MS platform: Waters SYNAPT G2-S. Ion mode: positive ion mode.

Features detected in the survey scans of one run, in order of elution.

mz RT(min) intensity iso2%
541.172 28.83 5.7e2 -
369.224 28.83 5.5e2 -
437.250 28.83 4.9e2 -
440.235 28.83 4.6e2 -
197.153 28.83 4.0e2 -
397.220 28.83 3.9e2 -
121.039 28.83 3.7e2 -
347.184 28.83 3.2e2 -
282.241 28.84 9.2e2 -
461.215 28.84 8.7e2 -
281.173 28.84 7.2e2 -
239.174 28.84 6.7e2 -
349.198 28.84 6.4e2 -
343.227 28.84 6.3e2 -
353.230 28.84 5.0e2 -
321.167 28.84 4.7e2 -
385.303 28.84 4.4e2 -
324.215 28.84 4.4e2 -
499.172 28.84 4.0e2 -
435.202 28.88 9.3e2 -
443.205 28.88 8.8e2 -
173.133 28.88 8.7e2 -
438.250 28.88 7.3e2 -
272.258 28.88 7.1e2 -
422.221 28.88 3.8e2 -
212.166 28.88 3.3e2 -
497.180 28.91 7.7e2 -
441.240 28.91 5.7e2 -
455.225 28.91 5.7e2 -
239.127 28.91 3.9e2 -
328.140 28.91 3.7e2 -
297.204 28.91 3.6e2 -
292.190 28.92 9.6e2 -
457.262 28.92 8.6e2 -
347.075 28.92 7.2e2 -
453.243 28.92 5.3e2 -
299.183 28.92 4.4e2 -
293.213 28.92 3.9e2 -
311.223 28.92 3.8e2 -
415.230 28.95 7.7e2 -
181.049 28.95 6.6e2 -
296.295 28.95 4.2e2 -
351.213 28.96 9.4e2 -
623.330 28.96 9.4e2 -
293.173 28.96 8.9e2 -
235.131 28.96 8.6e2 -
309.210 28.96 8.3e2 -
227.128 28.96 7.9e2 -
461.233 28.96 6.6e2 -
279.156 28.96 6.1e2 -
169.086 28.96 6.0e2 -
407.239 28.96 5.4e2 -
171.102 28.96 5.0e2 -
275.201 28.96 3.6e2 -
179.106 28.97 8.3e2 -
95.049 28.97 6.9e2 -
398.185 28.97 6.6e2 -
341.175 28.97 6.0e2 -
297.166 28.97 5.4e2 -
182.118 28.97 5.3e2 -
321.204 28.97 5.2e2 -
309.101 28.97 4.9e2 -
298.174 28.97 4.9e2 -
173.097 28.97 4.4e2 -
770.557 28.97 3.5e2 -
323.185 28.98 8.0e2 -
473.182 28.98 7.6e2 -
251.183 28.98 7.2e2 -
186.222 28.98 7.0e2 -
623.341 28.98 7.0e2 -
305.172 28.98 6.9e2 -
191.143 28.98 6.6e2 -
109.065 28.98 5.9e2 -
189.128 28.98 5.4e2 -
271.167 28.98 5.2e2 -
643.304 29.00 8.0e2 -
241.142 29.00 6.4e2 -
381.188 29.00 5.8e2 -
205.122 29.00 5.5e2 -
425.309 29.00 5.3e2 -
289.178 29.00 5.1e2 -
325.060 29.00 4.7e2 -
451.265 29.00 4.7e2 -
157.101 29.00 4.0e2 -
319.188 29.00 3.2e2 -
143.085 29.00 3.2e2 -
440.193 29.00 8.1e2 -
455.259 29.00 7.7e2 -
487.288 29.00 6.5e2 -
223.134 29.00 6.3e2 -
218.156 29.00 5.1e2 -
194.118 29.00 5.0e2 -
259.170 29.00 4.8e2 -
408.237 29.00 4.6e2 -
185.132 29.00 4.4e2 -
127.075 29.00 4.2e2 -
183.138 29.00 4.2e2 -
211.132 29.00 3.8e2 -
187.111 29.00 3.8e2 -
157.042 29.00 3.6e2 -
